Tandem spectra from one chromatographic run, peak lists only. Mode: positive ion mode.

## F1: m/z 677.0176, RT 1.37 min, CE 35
[662.648, 999]

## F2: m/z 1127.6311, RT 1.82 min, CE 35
[926.195, 999]

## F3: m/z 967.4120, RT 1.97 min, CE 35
[281.830, 999]

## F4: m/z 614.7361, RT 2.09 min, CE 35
[387.093, 999]
[473.174, 145]

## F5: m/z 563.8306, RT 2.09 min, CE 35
[340.482, 999]

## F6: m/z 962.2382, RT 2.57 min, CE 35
[278.918, 988]
[301.720, 999]

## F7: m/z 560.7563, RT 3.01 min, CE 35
[524.218, 999]

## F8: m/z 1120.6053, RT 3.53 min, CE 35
[697.365, 129]
[799.726, 999]

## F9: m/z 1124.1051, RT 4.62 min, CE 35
[522.256, 340]
[639.561, 520]
[828.548, 999]

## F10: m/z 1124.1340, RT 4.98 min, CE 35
[382.869, 999]
[806.088, 949]

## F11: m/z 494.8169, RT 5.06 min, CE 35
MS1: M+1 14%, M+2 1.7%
[453.910, 999]
[470.844, 26]
[471.579, 65]

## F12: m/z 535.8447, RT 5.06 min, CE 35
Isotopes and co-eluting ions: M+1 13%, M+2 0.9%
[232.017, 93]
[377.991, 123]
[389.972, 159]
[400.083, 98]
[431.111, 216]
[433.870, 71]
[434.923, 71]
[435.977, 61]
[445.872, 305]
[447.199, 377]
[448.748, 109]
[453.725, 74]
[461.199, 222]
[462.668, 999]
[463.942, 213]
[490.131, 143]
[491.672, 188]
[492.667, 433]
[499.220, 91]
[510.439, 62]
[511.687, 207]
[512.575, 554]
[514.290, 80]
[515.353, 198]
[518.558, 231]
[522.254, 664]
[523.982, 355]
[525.899, 170]

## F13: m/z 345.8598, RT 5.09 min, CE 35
[242.055, 33]
[274.016, 135]
[281.844, 139]
[299.829, 973]
[310.271, 45]
[317.737, 74]
[325.192, 999]
[327.295, 95]
[328.141, 147]
[330.031, 52]
[332.083, 91]
[336.854, 333]
[340.050, 64]

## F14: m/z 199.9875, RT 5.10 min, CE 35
[158.869, 999]

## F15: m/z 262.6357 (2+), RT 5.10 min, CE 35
[103.914, 40]
[116.094, 156]
[172.755, 73]
[204.648, 186]
[206.150, 297]
[215.541, 50]
[221.821, 94]
[231.924, 258]
[238.617, 999]
[330.194, 308]
[393.295, 491]
[451.193, 72]

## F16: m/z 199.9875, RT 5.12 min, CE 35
[84.011, 22]
[158.849, 999]

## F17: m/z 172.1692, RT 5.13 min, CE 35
[130.875, 999]
[148.840, 28]
[154.080, 79]

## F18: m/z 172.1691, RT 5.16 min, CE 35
[112.902, 37]
[130.917, 999]

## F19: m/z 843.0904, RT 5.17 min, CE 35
[773.041, 999]

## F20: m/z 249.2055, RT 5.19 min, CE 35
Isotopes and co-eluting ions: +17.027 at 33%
[116.933, 39]
[172.976, 999]
[174.861, 50]
[190.998, 36]
[193.221, 29]
[202.915, 207]
[205.101, 32]
[221.008, 67]
[231.079, 68]
[231.955, 20]

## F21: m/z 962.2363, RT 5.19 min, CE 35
[307.121, 999]
[567.596, 229]

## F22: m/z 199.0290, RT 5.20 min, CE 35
[68.896, 161]
[71.950, 52]
[78.904, 39]
[82.959, 192]
[87.011, 35]
[93.058, 29]
[94.998, 37]
[97.951, 53]
[99.126, 20]
[99.956, 163]
[105.145, 23]
[107.041, 92]
[110.908, 420]
[112.131, 82]
[113.108, 20]
[124.967, 25]
[128.055, 42]
[129.003, 54]
[135.100, 36]
[138.078, 41]
[138.906, 28]
[140.182, 47]
[152.965, 239]
[156.193, 26]
[158.007, 999]
[162.840, 60]
[171.058, 43]
[181.073, 527]

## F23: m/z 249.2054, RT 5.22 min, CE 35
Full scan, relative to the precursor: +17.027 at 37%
[117.116, 39]
[139.021, 30]
[172.942, 999]
[174.785, 104]
[175.825, 46]
[192.919, 28]
[202.989, 153]
[204.025, 52]
[209.223, 21]
[220.968, 159]
[225.964, 32]
[230.948, 163]

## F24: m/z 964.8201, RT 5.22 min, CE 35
[946.380, 999]

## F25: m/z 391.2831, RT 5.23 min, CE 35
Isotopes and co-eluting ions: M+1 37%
[148.993, 999]
[150.008, 447]
[168.049, 324]
[219.095, 54]
[260.064, 36]
[261.205, 308]
[279.041, 572]
[279.970, 221]
[302.132, 76]
[303.337, 436]
[329.103, 145]
[345.779, 253]
[347.071, 217]
[351.173, 381]
[375.330, 93]
[382.451, 112]

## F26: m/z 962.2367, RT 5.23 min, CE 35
[918.503, 696]
[927.734, 999]
[941.879, 180]

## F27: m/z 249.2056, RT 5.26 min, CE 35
[116.848, 70]
[122.957, 41]
[132.926, 29]
[159.048, 21]
[172.994, 999]
[174.892, 105]
[190.901, 60]
[193.059, 85]
[203.010, 223]
[207.765, 54]
[213.138, 22]
[221.003, 101]
[230.978, 137]

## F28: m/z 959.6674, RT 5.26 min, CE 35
[290.508, 441]
[331.941, 836]
[621.719, 999]
[942.910, 659]

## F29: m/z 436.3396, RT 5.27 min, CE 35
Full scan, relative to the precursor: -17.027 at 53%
[391.045, 999]
[395.950, 54]
[415.245, 42]
[417.681, 52]
[418.472, 74]

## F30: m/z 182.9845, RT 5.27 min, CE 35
[141.848, 999]

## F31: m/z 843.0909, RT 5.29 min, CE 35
[533.367, 148]
[807.853, 999]

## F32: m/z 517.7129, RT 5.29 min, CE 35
[382.166, 999]
[391.940, 247]
[401.877, 509]
[473.861, 727]
[475.259, 473]
[480.178, 430]
[485.326, 799]
[501.400, 174]
[505.698, 142]

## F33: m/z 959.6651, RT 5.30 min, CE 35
[357.354, 967]
[567.072, 273]
[705.984, 157]
[742.458, 141]
[914.491, 236]
[924.921, 999]

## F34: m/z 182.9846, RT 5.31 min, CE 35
[141.832, 999]
[159.690, 32]

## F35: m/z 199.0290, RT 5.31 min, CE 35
[81.030, 103]
[83.989, 41]
[92.894, 38]
[99.995, 46]
[106.862, 167]
[109.025, 129]
[110.962, 120]
[121.038, 63]
[129.077, 100]
[135.148, 46]
[137.184, 89]
[138.883, 37]
[142.988, 45]
[156.873, 42]
[158.013, 999]
[163.105, 299]
[166.858, 38]
[168.087, 23]
[170.910, 131]
[181.014, 343]

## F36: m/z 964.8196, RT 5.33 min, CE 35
[313.351, 441]
[739.525, 260]
[941.382, 236]
[946.802, 999]

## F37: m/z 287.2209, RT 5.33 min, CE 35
[98.860, 81]
[109.033, 78]
[111.075, 229]
[124.876, 38]
[149.147, 59]
[157.152, 49]
[161.009, 75]
[163.115, 42]
[174.844, 48]
[176.994, 94]
[198.146, 44]
[199.090, 155]
[205.038, 84]
[209.252, 59]
[213.013, 36]
[215.271, 55]
[217.185, 235]
[223.258, 34]
[224.839, 238]
[227.282, 34]
[231.260, 74]
[241.164, 154]
[245.311, 206]
[245.992, 523]
[251.051, 50]
[256.235, 81]
[269.171, 999]
[270.004, 210]

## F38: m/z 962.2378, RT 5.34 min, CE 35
[451.963, 146]
[882.332, 319]
[895.479, 999]

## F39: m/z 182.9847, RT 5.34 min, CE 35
[141.835, 999]

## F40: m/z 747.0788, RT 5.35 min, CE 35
[544.206, 486]
[686.884, 330]
[703.563, 299]
[709.789, 831]
[711.066, 175]
[725.540, 999]
[728.815, 746]
[729.983, 107]

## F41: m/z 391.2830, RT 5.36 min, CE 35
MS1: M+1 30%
[149.063, 774]
[150.050, 375]
[166.942, 208]
[167.963, 61]
[175.216, 20]
[260.909, 307]
[266.329, 94]
[279.004, 202]
[279.945, 999]
[329.408, 59]
[336.043, 119]
[347.957, 66]
[351.107, 310]
[351.920, 86]
[356.003, 186]
[361.190, 103]
[368.895, 41]
[374.229, 241]
[379.029, 135]

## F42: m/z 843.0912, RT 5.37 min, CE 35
[789.825, 999]
[825.115, 625]

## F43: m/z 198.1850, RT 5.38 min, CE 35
[66.892, 28]
[68.926, 125]
[70.890, 46]
[71.918, 308]
[79.035, 155]
[80.868, 363]
[82.944, 890]
[90.915, 98]
[92.909, 172]
[95.105, 139]
[97.013, 999]
[107.144, 204]
[110.909, 393]
[113.974, 198]
[121.007, 579]
[124.146, 42]
[125.122, 136]
[127.146, 41]
[127.906, 324]
[134.851, 198]
[139.054, 239]
[142.007, 271]
[143.154, 29]
[163.148, 394]
[170.063, 126]
[170.954, 84]
[180.140, 564]
[180.908, 88]

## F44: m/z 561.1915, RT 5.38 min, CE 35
[342.330, 417]
[358.235, 630]
[412.299, 694]
[502.224, 110]
[503.331, 274]
[517.323, 341]
[520.187, 727]
[538.424, 415]
[540.924, 485]
[542.939, 279]
[550.394, 999]

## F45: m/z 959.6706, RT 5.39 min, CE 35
[299.223, 167]
[947.948, 999]

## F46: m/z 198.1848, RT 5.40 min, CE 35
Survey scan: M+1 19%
[69.040, 182]
[72.053, 52]
[81.031, 206]
[82.888, 209]
[84.924, 21]
[91.013, 21]
[92.926, 225]
[96.929, 364]
[107.028, 157]
[108.932, 52]
[110.952, 104]
[113.041, 71]
[114.082, 48]
[121.119, 305]
[123.115, 50]
[124.966, 45]
[128.127, 143]
[134.968, 25]
[137.081, 23]
[138.908, 33]
[154.011, 53]
[156.897, 999]
[161.122, 36]
[163.118, 44]
[176.965, 102]
[180.092, 262]
[181.009, 81]
[182.135, 29]

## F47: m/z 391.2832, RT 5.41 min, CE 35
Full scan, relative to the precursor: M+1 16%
[113.992, 32]
[144.930, 35]
[149.085, 999]
[150.035, 283]
[167.209, 307]
[168.055, 114]
[261.817, 237]
[278.848, 64]
[279.779, 314]
[351.121, 121]
[372.105, 129]
[373.987, 109]
[376.774, 31]

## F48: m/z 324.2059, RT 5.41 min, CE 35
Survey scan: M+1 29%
[268.163, 219]
[269.211, 999]
[289.227, 23]
[307.201, 52]

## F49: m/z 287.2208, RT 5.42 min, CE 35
[110.904, 41]
[149.172, 91]
[172.060, 359]
[173.119, 111]
[177.127, 256]
[188.868, 41]
[199.224, 161]
[207.076, 50]
[217.236, 94]
[223.062, 55]
[224.850, 247]
[231.056, 82]
[241.248, 81]
[246.019, 78]
[269.176, 999]
[270.271, 59]

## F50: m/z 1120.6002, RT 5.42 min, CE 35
[758.406, 999]

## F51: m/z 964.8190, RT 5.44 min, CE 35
[398.647, 707]
[620.259, 999]
[833.889, 727]

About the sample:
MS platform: LTQ-FT (Thermo Fisher Scientific)
This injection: blank or medium control
Study: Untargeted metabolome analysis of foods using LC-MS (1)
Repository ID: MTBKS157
